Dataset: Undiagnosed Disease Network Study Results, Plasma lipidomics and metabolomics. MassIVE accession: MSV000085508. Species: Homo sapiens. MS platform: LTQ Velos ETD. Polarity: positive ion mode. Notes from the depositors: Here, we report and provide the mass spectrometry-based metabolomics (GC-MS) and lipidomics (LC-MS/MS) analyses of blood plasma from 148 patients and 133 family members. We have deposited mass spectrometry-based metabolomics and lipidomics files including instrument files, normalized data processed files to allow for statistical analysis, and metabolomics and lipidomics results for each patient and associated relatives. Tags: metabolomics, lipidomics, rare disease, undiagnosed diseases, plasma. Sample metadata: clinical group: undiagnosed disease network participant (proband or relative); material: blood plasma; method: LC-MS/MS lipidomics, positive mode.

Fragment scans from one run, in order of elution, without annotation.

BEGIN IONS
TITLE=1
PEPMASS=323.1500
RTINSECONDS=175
123.0732 121
193.1129 127
209.1455 169
223.1534 103
235.1511 146
263.1682 345
265.1725 218
277.2325 203
287.2173 129
305.2159 999
END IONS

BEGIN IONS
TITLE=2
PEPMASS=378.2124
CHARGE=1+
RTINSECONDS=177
97.1207 595
101.1072 339
111.1104 373
113.0274 339
115.0696 646
141.1257 390
157.1538 430
248.2491 350
360.3271 999
361.2031 977
END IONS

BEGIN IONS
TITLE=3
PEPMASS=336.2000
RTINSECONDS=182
113.0384 40
222.2328 55
247.9239 50
276.2245 47
277.1323 65
300.2270 44
301.1613 54
318.2232 373
319.1846 132
336.2015 999
END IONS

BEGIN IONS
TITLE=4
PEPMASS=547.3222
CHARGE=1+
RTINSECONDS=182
417.2249 220
459.2637 77
487.1614 137
489.3401 106
503.2321 84
511.3366 80
512.3052 168
529.1873 783
530.2551 533
547.3211 999
END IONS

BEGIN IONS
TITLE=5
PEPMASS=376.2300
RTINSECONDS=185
97.0967 119
99.0511 289
113.0713 102
157.0577 432
299.0167 91
301.1737 61
316.1940 60
341.2163 341
358.2645 212
359.1893 999
END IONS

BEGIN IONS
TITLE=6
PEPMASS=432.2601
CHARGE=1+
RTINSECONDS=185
123.0226 97
303.1946 112
371.2644 79
373.1027 189
375.3119 115
387.2416 126
397.3571 169
398.3066 140
415.2035 905
416.2072 999
END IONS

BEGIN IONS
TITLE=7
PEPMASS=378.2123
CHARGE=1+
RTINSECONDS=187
97.0270 383
99.0503 632
113.0209 351
115.0376 389
141.1543 233
157.0640 316
248.1367 377
343.1635 210
360.1859 999
361.1732 796
END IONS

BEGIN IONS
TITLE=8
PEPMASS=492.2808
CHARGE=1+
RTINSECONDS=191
113.0164 216
115.1349 153
123.0123 276
157.1105 283
362.1818 479
432.3703 253
434.3559 142
457.3031 445
474.3603 910
475.2762 999
END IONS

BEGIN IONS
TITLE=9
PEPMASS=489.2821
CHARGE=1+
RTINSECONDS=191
359.2402 57
401.1587 67
429.2771 79
445.1970 50
453.3393 53
454.2395 85
471.3052 368
472.2357 263
480.8108 242
489.2886 999
END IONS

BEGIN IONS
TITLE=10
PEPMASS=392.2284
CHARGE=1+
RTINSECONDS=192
97.0566 173
99.0020 264
113.0585 264
157.0689 282
262.1850 149
329.3504 133
356.3410 143
357.1916 268
374.3086 837
375.1414 999
END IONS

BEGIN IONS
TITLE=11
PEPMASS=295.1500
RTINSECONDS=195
123.0417 14
123.0806 15
134.1178 12
149.1326 22
162.0407 999
181.0840 17
253.0969 30
277.1791 13
277.2165 49
295.1519 215
END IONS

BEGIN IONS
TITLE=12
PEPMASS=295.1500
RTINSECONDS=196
123.0778 33
137.1086 23
149.1294 26
162.0389 999
181.0857 21
235.1265 47
237.1276 28
249.1338 48
259.1898 47
277.2281 322
END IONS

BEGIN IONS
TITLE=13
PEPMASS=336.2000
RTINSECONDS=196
101.1368 89
123.0946 108
131.1396 90
248.1692 90
277.1144 567
300.2483 123
301.1480 115
308.2166 82
318.2360 999
319.2011 493
END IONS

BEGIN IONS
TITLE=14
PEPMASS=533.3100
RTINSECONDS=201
288.9081 126
300.9101 87
304.9048 89
317.9131 70
322.9125 81
347.9219 226
415.8594 140
473.8735 82
474.8715 999
492.8853 205
END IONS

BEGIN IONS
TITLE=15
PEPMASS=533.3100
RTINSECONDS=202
403.3309 266
445.2167 152
473.4011 453
475.0898 290
497.2987 147
498.2814 167
514.6859 175
515.3853 999
516.3721 427
524.8623 794
END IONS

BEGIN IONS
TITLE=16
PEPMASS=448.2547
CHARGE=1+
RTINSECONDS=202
97.0324 136
113.0278 124
123.0367 132
141.0826 177
157.0167 153
169.0693 405
318.2472 442
413.2020 429
430.3115 463
431.2240 999
END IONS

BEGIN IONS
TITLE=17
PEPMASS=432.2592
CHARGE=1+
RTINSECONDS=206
99.0421 56
113.0521 53
123.0233 51
157.1019 44
302.1412 56
369.0923 46
381.2282 52
387.1113 116
397.0345 127
415.2277 999
END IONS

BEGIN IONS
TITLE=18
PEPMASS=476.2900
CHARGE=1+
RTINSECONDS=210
99.1351 47
112.9872 69
123.1263 73
157.0432 68
346.1783 120
399.2035 102
441.2013 163
457.3761 47
458.3554 131
459.2560 999
END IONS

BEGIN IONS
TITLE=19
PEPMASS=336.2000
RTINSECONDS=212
95.1153 96
115.1318 92
164.2063 71
222.2675 106
276.2002 121
285.2201 82
300.2334 115
301.2195 137
318.2543 999
319.1679 489
END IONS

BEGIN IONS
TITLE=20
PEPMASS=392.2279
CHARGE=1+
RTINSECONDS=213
97.1069 184
99.0471 289
110.9928 151
113.0429 283
157.1571 207
332.1835 122
357.2284 390
374.2835 734
375.1661 999
392.2223 971
END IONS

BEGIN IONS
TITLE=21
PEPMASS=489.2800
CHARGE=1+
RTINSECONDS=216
359.2949 169
389.4012 102
429.1778 226
431.3759 114
445.3520 133
453.3904 99
454.3093 95
471.2449 999
472.2332 681
480.8534 663
END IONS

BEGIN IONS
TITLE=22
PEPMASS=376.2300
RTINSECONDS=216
99.0651 302
113.1062 61
115.0566 71
157.0486 460
169.1805 103
299.1499 81
316.1175 77
341.2542 325
358.3410 220
359.1907 999
END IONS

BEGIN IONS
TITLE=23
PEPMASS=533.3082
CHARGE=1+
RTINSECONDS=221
401.0814 99
403.2543 293
445.2251 156
473.1860 309
475.2427 369
497.2470 203
498.3758 350
515.2544 999
516.2555 557
524.8615 647
END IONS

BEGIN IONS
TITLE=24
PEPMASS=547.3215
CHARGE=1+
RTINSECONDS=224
417.2064 359
459.3859 138
487.2163 358
489.2655 176
511.1372 120
512.2517 271
515.3710 113
529.2178 999
530.2444 617
538.3419 146
END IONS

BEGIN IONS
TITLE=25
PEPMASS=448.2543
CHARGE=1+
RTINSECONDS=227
113.0176 129
115.0775 149
123.0370 123
157.1284 155
169.0864 204
318.2534 304
371.2563 133
413.2407 227
430.2595 311
431.1640 999
END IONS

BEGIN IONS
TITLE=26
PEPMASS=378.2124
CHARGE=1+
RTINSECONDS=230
99.0590 437
113.0345 234
123.1350 152
141.1255 212
157.0838 222
248.1472 232
343.2086 178
360.2371 640
361.2657 428
378.2164 999
END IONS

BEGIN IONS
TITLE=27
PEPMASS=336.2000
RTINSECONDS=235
97.0746 78
101.1234 70
109.1095 59
222.1449 96
278.1800 117
290.1738 92
300.2659 71
301.1170 112
318.1950 999
319.2094 450
END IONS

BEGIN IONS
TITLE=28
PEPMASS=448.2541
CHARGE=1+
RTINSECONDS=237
99.0600 162
109.0987 177
115.0425 172
123.0337 152
157.1832 184
169.0328 317
318.2116 474
413.2705 415
430.5171 608
431.2504 999
END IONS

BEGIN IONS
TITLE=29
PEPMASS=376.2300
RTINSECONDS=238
97.0857 151
99.0519 419
109.1487 84
113.1429 116
141.0484 79
157.0449 531
169.0968 102
299.1451 91
341.2688 328
359.1819 999
END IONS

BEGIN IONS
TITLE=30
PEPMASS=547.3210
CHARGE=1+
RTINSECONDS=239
411.2920 207
417.1925 375
459.2271 222
487.2807 216
489.3776 152
503.3903 103
511.4449 137
512.3198 214
529.4257 999
530.4474 668
END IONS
